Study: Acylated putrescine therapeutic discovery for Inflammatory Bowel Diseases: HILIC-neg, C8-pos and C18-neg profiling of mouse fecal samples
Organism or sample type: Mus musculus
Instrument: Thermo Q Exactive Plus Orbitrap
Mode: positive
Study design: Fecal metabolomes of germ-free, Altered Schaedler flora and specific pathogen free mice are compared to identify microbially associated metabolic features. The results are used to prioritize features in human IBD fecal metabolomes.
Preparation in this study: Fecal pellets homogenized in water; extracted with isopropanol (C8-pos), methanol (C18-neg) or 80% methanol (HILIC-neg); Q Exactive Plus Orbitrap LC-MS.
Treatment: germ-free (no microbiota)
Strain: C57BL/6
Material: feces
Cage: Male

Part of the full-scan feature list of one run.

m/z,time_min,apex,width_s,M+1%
773.619,10.98,1.0e6,3,56
740.675,10.98,7.7e5,4,-
367.335,10.98,5.3e5,4,33
745.631,10.98,4.4e5,4,-
782.680,10.98,2.3e5,3,57
916.794,10.98,2.1e5,5,64
919.735,10.99,2.6e5,4,58
914.779,10.99,3.3e5,4,63
840.601,11.00,4.8e5,6,-
730.683,11.00,3.1e5,3,60
850.670,11.00,2.9e5,6,67
721.624,11.01,9.5e5,4,58
857.582,11.01,4.2e5,6,60
833.582,11.01,1.0e6,4,63
853.680,11.01,3.2e5,4,-
854.679,11.01,2.9e5,4,54
425.304,11.01,2.5e5,4,28
871.734,11.02,3.5e5,4,59
906.753,11.04,3.6e5,4,51
913.667,11.04,3.4e5,4,60
645.615,11.05,2.6e5,5,44
623.633,11.06,2.1e5,5,59
887.688,11.10,2.1e5,4,69
897.751,11.12,5.8e5,4,63
892.795,11.12,2.5e5,5,-
882.732,11.12,2.1e5,4,76
704.633,11.12,2.4e5,3,53
689.641,11.13,8.5e5,3,46
667.659,11.13,4.6e5,3,48
711.604,11.13,3.6e5,4,53
409.382,11.13,3.3e5,6,-
741.614,11.13,2.8e5,4,55
282.203,11.13,2.4e5,42,-
649.648,11.14,2.2e5,4,57
306.276,11.14,5.6e5,125,-
408.308,11.15,6.6e5,126,-
671.631,11.15,2.1e5,5,40
868.738,11.17,1.0e6,4,62
873.693,11.17,8.5e5,4,63
906.258,11.17,9.5e5,4,80
715.657,11.17,6.9e5,4,48
710.701,11.17,2.4e5,5,54
693.675,11.18,3.3e5,4,48
923.766,11.19,3.1e5,4,63
330.336,11.21,5.4e5,62,-
818.722,11.21,3.0e5,4,-
629.526,11.24,3.1e5,5,53
369.351,11.25,6.2e5,4,29
637.648,11.25,2.1e5,6,48
936.777,11.25,2.1e5,3,60
822.711,11.26,3.9e5,3,60
829.707,11.26,2.3e5,3,66
296.920,11.27,2.5e5,273,-
769.709,11.28,4.3e5,6,-
844.738,11.30,1.3e6,4,56
849.693,11.30,8.8e5,4,61
768.706,11.30,7.7e5,6,-
773.662,11.30,4.0e5,6,57
856.739,11.30,3.8e5,3,50
861.693,11.30,2.3e5,4,65
858.752,11.30,2.1e5,4,49
882.753,11.32,3.2e5,3,70
847.656,11.33,3.1e5,3,66
842.701,11.34,2.5e5,4,-
711.604,11.36,1.0e6,3,53
720.664,11.36,3.8e5,3,46
794.722,11.36,3.8e5,4,53
885.672,11.38,3.0e5,3,-
409.382,11.38,6.8e5,5,30
880.716,11.38,4.8e5,3,63
891.682,11.39,1.3e6,4,69
878.718,11.39,3.9e5,4,-
780.664,11.40,3.1e5,3,70
771.604,11.41,1.0e6,3,61
787.677,11.41,2.5e5,3,56
825.693,11.42,6.5e5,2,58
782.722,11.42,5.3e5,5,64
324.893,11.42,2.2e5,255,-
863.708,11.43,2.5e5,2,58
858.753,11.45,7.6e5,4,69
785.734,11.45,2.3e5,6,-
244.263,11.45,2.1e5,250,-
963.692,11.46,2.9e5,3,68
938.793,11.46,4.2e5,5,-
784.731,11.46,3.9e5,5,-
920.702,11.46,2.7e5,6,27
599.502,11.46,2.5e5,3,-
695.689,11.46,2.4e5,4,64
879.742,11.47,5.4e5,2,70
905.735,11.47,2.4e5,5,-
227.183,11.48,3.3e5,338,-
230.247,11.48,2.3e5,197,-
904.733,11.48,1.3e6,5,-
327.008,11.48,3.4e5,308,-
937.794,11.48,3.0e5,4,-
919.702,11.49,7.7e5,6,-
289.292,11.50,7.4e5,287,-
860.768,11.52,5.3e5,3,57
676.601,11.53,4.4e5,4,-
379.335,11.53,2.8e5,4,-
